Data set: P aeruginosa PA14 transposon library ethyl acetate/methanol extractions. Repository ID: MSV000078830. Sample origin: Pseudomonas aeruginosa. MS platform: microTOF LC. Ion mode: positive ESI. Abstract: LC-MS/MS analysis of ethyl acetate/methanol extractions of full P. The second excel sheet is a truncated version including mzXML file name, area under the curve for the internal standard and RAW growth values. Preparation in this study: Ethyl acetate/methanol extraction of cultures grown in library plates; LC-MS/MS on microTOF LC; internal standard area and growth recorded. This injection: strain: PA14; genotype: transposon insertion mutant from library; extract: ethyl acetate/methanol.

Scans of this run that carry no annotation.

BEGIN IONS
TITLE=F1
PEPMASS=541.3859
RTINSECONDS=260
470.435 2
288.193 3
286.182 5
273.210 7
272.200 72
271.189 16
270.186 100
258.145 2
185.079 3
END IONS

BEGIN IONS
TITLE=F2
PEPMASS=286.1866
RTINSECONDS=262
284.202 15
270.189 6
268.166 6
241.134 4
240.136 5
226.123 10
214.122 4
212.104 9
210.087 3
202.087 7
201.079 4
200.105 7
199.095 12
198.089 66
197.077 5
196.072 5
188.066 18
187.056 4
186.083 33
185.078 11
184.072 49
183.064 25
180.076 3
176.065 18
175.059 36
174.052 8
173.079 15
172.071 34
162.051 33
160.068 18
159.063 100
158.055 24
156.075 3
147.061 3
146.053 13
144.042 7
END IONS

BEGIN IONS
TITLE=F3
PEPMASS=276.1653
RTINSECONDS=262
276.164 10
274.186 100
273.205 29
244.131 3
203.086 2
202.079 5
189.074 6
188.068 19
186.052 3
176.062 9
175.059 43
173.076 6
172.073 5
161.066 5
160.067 14
159.064 5
147.062 11
146.056 10
133.049 4
END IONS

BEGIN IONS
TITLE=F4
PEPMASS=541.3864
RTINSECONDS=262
286.176 3
273.207 10
272.201 82
271.190 15
270.186 100
END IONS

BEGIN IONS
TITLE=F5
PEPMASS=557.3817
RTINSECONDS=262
539.178 3
529.821 2
489.580 5
444.105 4
329.171 3
289.206 6
288.198 38
287.183 4
286.178 60
285.203 9
284.200 13
282.157 3
275.155 3
273.206 19
272.201 100
271.187 27
270.186 98
258.178 3
254.131 3
253.268 3
243.027 4
229.150 2
193.161 3
188.066 3
185.079 3
173.096 4
163.056 3
160.067 3
159.068 3
140.064 3
END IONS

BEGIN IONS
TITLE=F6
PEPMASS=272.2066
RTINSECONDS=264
272.203 100
270.188 42
198.089 3
187.091 1
186.086 7
185.080 16
184.074 33
175.060 2
173.078 5
172.073 22
168.077 4
160.068 6
159.065 35
158.055 1
130.059 1
END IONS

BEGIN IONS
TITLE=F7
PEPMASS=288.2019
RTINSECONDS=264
288.199 100
286.182 31
270.183 3
268.170 1
240.138 2
226.126 2
214.121 2
212.107 1
202.082 1
200.104 1
199.093 3
198.090 12
197.084 1
196.070 1
188.069 5
187.085 2
186.082 9
185.078 5
184.072 10
183.066 6
176.065 3
175.059 11
174.056 2
173.078 3
172.072 10
163.056 2
162.051 12
160.067 5
159.064 32
158.056 7
156.073 1
147.061 2
146.053 3
144.041 1
130.061 1
104.043 1
END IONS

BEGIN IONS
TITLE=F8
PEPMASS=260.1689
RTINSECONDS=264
260.165 100
258.152 10
202.076 1
201.073 1
200.104 1
191.085 1
190.082 1
189.072 3
188.067 9
187.052 3
186.051 15
176.064 5
175.059 39
174.053 2
172.074 2
161.967 1
158.057 1
147.061 13
146.055 5
133.044 1
130.062 2
103.049 1
93.053 1
END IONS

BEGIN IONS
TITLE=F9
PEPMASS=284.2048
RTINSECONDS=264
284.201 35
240.140 11
226.125 12
212.107 9
208.046 3
202.085 5
201.079 3
199.096 11
198.089 100
196.077 7
188.066 14
186.057 24
185.082 27
184.074 65
183.065 31
176.065 12
175.061 45
174.052 9
173.070 3
172.073 31
171.058 4
170.060 4
168.076 3
167.072 3
162.050 18
160.069 13
159.063 45
158.054 15
156.076 8
154.057 4
147.062 5
146.053 15
145.052 3
144.038 5
130.062 3
129.063 4
END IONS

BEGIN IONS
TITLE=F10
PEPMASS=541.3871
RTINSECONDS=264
288.194 4
286.178 4
273.205 8
272.203 80
271.186 21
270.187 100
END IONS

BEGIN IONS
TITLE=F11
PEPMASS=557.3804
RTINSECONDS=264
354.276 3
327.023 2
289.197 6
288.199 53
287.187 19
286.181 48
284.197 3
273.209 7
272.201 55
271.188 20
271.033 2
270.186 100
198.082 2
172.066 2
159.060 3
END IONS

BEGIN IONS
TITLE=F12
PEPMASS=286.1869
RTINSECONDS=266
284.202 8
270.185 6
268.167 6
254.155 4
241.140 4
240.136 16
226.121 15
213.107 4
212.105 13
202.086 6
199.092 21
198.089 100
188.068 12
186.073 7
185.078 23
184.072 74
183.065 36
176.065 13
175.060 24
174.052 10
173.079 10
172.071 40
171.062 6
170.059 5
168.074 4
162.051 32
160.069 15
159.063 95
158.055 29
156.077 4
154.058 5
146.053 12
145.046 4
144.037 3
132.038 4
130.058 5
END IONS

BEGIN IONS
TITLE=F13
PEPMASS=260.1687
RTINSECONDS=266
258.153 28
245.177 2
231.054 2
229.150 2
215.129 3
214.158 2
204.093 4
202.078 6
189.075 12
188.064 27
187.100 2
186.050 25
176.062 23
175.059 100
174.043 2
172.066 3
162.048 3
158.059 5
147.061 23
146.055 20
144.075 2
133.062 3
130.066 3
118.025 4
117.059 3
93.047 3
END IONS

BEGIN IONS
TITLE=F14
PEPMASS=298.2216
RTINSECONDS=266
296.197 10
282.199 4
268.169 4
242.152 3
241.112 4
240.133 3
237.159 3
230.120 4
228.134 4
226.116 3
214.130 3
213.105 5
212.090 4
210.084 6
200.105 6
199.085 5
198.090 6
197.084 4
196.077 4
188.057 5
186.086 3
185.079 8
184.069 9
183.073 3
173.080 29
172.071 100
162.050 8
160.074 15
159.064 71
158.052 8
153.103 5
146.060 3
133.047 3
132.039 5
95.037 5
82.892 3
END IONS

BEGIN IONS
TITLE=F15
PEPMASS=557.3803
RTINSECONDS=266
552.040 2
498.931 3
483.940 2
466.847 3
334.791 2
289.197 4
288.198 23
287.185 22
286.179 100
284.199 5
274.207 2
273.205 10
272.201 82
271.190 13
270.185 93
198.091 3
186.090 2
162.045 2
END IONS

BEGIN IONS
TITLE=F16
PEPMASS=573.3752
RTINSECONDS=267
289.196 5
288.195 38
287.182 30
286.179 100
174.046 2
END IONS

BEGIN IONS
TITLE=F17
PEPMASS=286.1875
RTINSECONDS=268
284.201 13
270.184 10
268.173 4
241.140 3
240.139 9
228.137 3
226.122 11
214.115 3
212.104 14
202.083 8
200.093 5
199.093 15
198.089 78
189.075 4
188.068 15
186.074 14
185.078 19
184.072 72
183.065 41
176.066 14
175.059 44
174.051 15
173.079 7
172.072 40
170.067 3
162.051 39
160.068 13
159.063 100
158.055 26
156.075 10
147.061 8
146.054 10
145.043 4
144.039 5
132.037 5
130.058 7
END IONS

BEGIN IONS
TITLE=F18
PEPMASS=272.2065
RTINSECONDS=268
272.203 100
270.187 37
199.094 1
198.089 2
188.067 1
187.090 1
186.085 4
185.080 14
184.073 23
175.059 4
174.082 1
173.077 4
172.072 15
168.077 4
160.066 5
159.065 24
158.055 1
END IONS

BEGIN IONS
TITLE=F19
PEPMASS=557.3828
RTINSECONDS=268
488.480 3
459.290 2
414.474 3
331.128 2
314.195 2
299.226 4
296.192 2
289.201 9
288.196 53
287.187 17
286.180 41
285.201 2
284.201 4
277.040 3
274.181 5
273.205 11
272.201 100
271.192 22
270.185 82
212.111 3
202.112 3
185.082 3
173.079 3
162.048 6
END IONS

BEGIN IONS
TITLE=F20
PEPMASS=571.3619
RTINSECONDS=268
464.674 7
395.339 8
316.164 9
314.209 11
312.188 9
302.195 8
301.149 7
300.187 8
299.213 15
298.218 56
296.203 7
289.196 7
288.196 100
287.186 15
286.182 86
284.193 9
273.339 5
273.202 14
272.210 27
271.188 7
270.179 22
265.140 5
239.156 7
186.088 9
172.082 13
167.036 6
159.061 7
END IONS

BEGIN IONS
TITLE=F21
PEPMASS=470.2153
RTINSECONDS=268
369.115 28
352.119 8
300.231 8
295.720 16
274.173 14
272.207 8
270.166 10
261.180 10
260.163 100
250.153 16
243.155 9
242.162 15
239.117 9
214.111 12
213.059 12
212.047 26
211.047 24
209.077 8
188.092 10
186.052 10
185.079 12
184.066 8
175.064 10
171.130 14
125.118 12
110.049 9
END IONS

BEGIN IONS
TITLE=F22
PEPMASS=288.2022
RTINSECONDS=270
288.198 100
286.182 10
270.185 1
242.152 1
228.133 1
214.122 1
202.084 1
200.100 1
198.089 2
190.076 1
189.075 1
188.069 5
186.083 9
185.082 1
184.075 3
183.063 1
176.064 2
175.060 16
174.060 1
173.080 3
172.073 7
162.051 6
160.066 3
159.065 18
158.057 3
147.063 3
146.057 3
133.044 1
130.058 1
END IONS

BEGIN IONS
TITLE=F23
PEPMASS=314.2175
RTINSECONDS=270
312.121 9
298.197 10
272.214 10
256.178 12
254.192 11
245.108 14
229.150 11
225.106 15
217.102 14
216.098 10
212.112 19
211.097 20
209.089 11
202.085 10
199.098 16
198.091 11
197.091 9
188.067 62
186.096 27
184.074 69
176.065 25
175.058 72
174.056 18
173.076 14
172.073 67
162.049 20
160.083 11
159.062 100
158.053 10
156.076 10
147.106 13
132.042 12
130.057 23
129.056 15
118.061 13
81.057 10
END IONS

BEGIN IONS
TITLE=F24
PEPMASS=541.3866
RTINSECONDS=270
273.205 5
272.201 47
271.189 13
270.188 100
END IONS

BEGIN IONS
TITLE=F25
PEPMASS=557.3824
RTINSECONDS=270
289.202 5
288.197 29
287.194 2
286.181 8
285.202 11
284.201 18
273.204 8
272.203 53
271.186 18
270.186 100
159.068 2
END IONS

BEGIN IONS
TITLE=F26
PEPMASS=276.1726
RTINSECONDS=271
274.191 100
273.206 73
202.085 3
189.071 2
188.069 9
187.089 2
176.067 6
175.059 38
174.081 6
173.075 12
172.072 6
161.069 15
160.066 24
159.064 14
147.065 8
146.054 7
130.064 3
119.063 3
END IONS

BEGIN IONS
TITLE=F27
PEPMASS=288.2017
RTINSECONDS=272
288.199 100
286.182 10
271.194 1
270.184 1
242.147 1
228.139 1
214.118 1
202.086 1
201.108 1
200.094 1
198.092 1
189.073 3
188.069 5
187.059 1
186.079 7
177.067 1
176.064 4
175.060 19
174.051 1
173.080 1
172.071 5
162.052 6
161.049 1
160.066 3
159.064 15
158.056 3
147.061 3
146.054 1
144.041 1
130.062 1
END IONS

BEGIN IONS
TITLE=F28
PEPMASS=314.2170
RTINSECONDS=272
312.189 20
296.325 16
291.288 16
245.104 16
244.141 12
230.117 18
226.176 12
224.113 16
222.085 14
216.100 13
202.086 25
200.100 17
198.086 38
196.069 12
189.073 12
188.072 29
187.054 12
185.080 100
185.002 13
184.071 42
183.065 48
182.092 17
176.065 16
175.058 34
174.045 14
173.082 35
172.073 92
162.049 36
161.064 15
160.067 56
159.064 84
158.057 24
146.054 41
145.849 13
144.038 15
136.124 17
END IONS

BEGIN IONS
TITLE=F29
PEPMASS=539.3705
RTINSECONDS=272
273.203 6
272.203 77
271.190 10
270.186 100
END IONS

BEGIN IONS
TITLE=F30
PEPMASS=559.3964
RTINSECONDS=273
289.202 8
288.197 32
274.211 2
273.207 18
272.202 100
271.192 5
270.186 21
END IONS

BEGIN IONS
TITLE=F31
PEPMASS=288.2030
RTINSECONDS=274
288.199 100
286.183 3
270.186 2
242.154 1
228.136 1
214.122 2
200.105 1
189.075 1
188.070 4
187.090 2
186.086 11
184.073 1
176.065 2
175.061 12
173.077 2
172.073 10
163.054 1
162.052 9
160.067 4
159.065 27
158.056 4
147.063 2
146.054 2
144.040 1
130.059 1
120.036 1
END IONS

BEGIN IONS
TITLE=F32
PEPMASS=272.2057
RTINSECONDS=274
272.202 100
270.186 12
198.090 1
188.068 1
186.075 1
185.080 7
184.073 12
175.061 3
173.078 3
172.073 13
168.076 2
160.069 4
159.064 24
158.054 1
146.053 1
130.058 1
END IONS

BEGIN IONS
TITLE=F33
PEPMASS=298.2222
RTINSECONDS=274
298.218 100
296.201 11
226.120 2
213.107 1
212.103 4
211.098 2
210.089 3
200.104 3
199.097 3
198.089 4
196.077 1
186.085 4
185.080 2
184.072 3
183.068 1
175.054 1
174.080 1
173.077 10
172.072 40
160.066 11
159.063 46
158.055 3
146.052 1
145.044 2
END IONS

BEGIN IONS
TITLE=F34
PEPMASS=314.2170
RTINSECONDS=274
314.213 100
312.199 14
297.202 4
273.172 4
256.130 4
244.138 4
238.114 4
225.051 4
216.100 13
212.102 9
210.086 4
209.066 4
203.084 6
202.085 10
200.073 11
199.098 9
198.088 13
196.070 9
189.061 4
188.069 26
186.086 10
185.080 23
184.072 38
183.064 12
181.078 4
176.068 10
175.058 24
174.050 11
173.076 12
172.072 31
162.051 17
160.070 16
159.063 62
158.055 13
146.053 8
81.057 3
END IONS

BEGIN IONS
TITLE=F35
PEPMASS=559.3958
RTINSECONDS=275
441.491 5
391.661 2
315.214 2
301.094 4
298.218 2
290.197 3
289.199 12
289.040 2
288.196 100
287.179 3
286.191 2
274.179 6
273.205 13
272.201 99
271.190 11
270.182 31
269.204 2
244.919 3
185.080 4
184.071 2
175.056 3
162.049 2
159.068 3
133.062 3
101.014 4
END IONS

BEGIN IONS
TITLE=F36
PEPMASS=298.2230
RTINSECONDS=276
298.219 100
296.203 15
228.138 1
224.102 1
212.105 2
211.094 2
210.090 3
200.104 3
199.098 4
198.090 6
196.073 3
186.087 4
185.081 2
184.073 4
183.068 2
174.081 2
173.077 13
172.073 55
160.067 8
159.065 48
158.055 2
145.047 2
END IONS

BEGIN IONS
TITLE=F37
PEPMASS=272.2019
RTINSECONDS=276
270.188 100
228.106 3
216.106 6
202.084 11
201.078 6
200.073 8
199.100 7
198.090 5
191.976 3
189.072 4
188.068 22
187.058 8
186.052 73
185.822 2
185.080 56
184.073 71
176.062 8
175.062 32
174.052 6
173.082 21
172.072 90
169.077 6
168.080 11
163.126 2
162.041 2
160.070 13
159.064 96
158.061 4
156.072 4
148.066 4
147.067 6
146.054 13
103.081 4
END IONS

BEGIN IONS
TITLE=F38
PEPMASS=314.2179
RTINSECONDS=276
314.213 100
312.199 6
296.199 8
294.182 3
244.131 4
230.115 6
228.130 4
226.117 5
225.110 4
216.102 10
212.102 9
211.091 4
210.089 7
202.088 3
200.105 7
199.092 5
198.086 11
196.074 10
188.069 8
186.079 6
185.079 15
184.071 23
183.067 6
176.067 11
175.060 15
174.050 13
173.079 4
172.070 25
171.071 3
162.053 10
160.067 9
159.064 46
158.055 7
146.052 10
144.044 3
105.032 3
END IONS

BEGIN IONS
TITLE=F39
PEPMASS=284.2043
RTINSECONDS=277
284.201 37
244.145 3
228.131 2
216.104 2
214.091 5
212.106 3
202.087 13
201.072 2
200.068 14
199.066 3
198.091 7
192.061 3
189.075 5
188.068 36
187.056 9
186.054 82
185.079 11
184.073 20
176.066 8
175.060 100
174.052 17
173.078 2
172.074 14
162.054 3
161.038 2
160.069 6
159.066 18
158.052 4
147.063 22
146.055 32
133.044 3
130.056 4
118.054 2
END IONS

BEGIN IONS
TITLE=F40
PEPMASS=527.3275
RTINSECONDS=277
444.089 11
423.280 11
415.228 13
383.262 9
382.260 10
381.259 100
379.136 8
358.203 7
357.190 67
347.174 11
329.217 8
325.159 7
309.693 7
308.237 9
298.214 15
294.188 12
288.199 13
286.175 8
274.195 10
272.169 11
270.193 15
260.151 9
245.108 12
234.088 8
230.145 9
229.131 12
212.130 25
211.128 83
187.053 10
169.044 9
161.133 12
85.013 10
END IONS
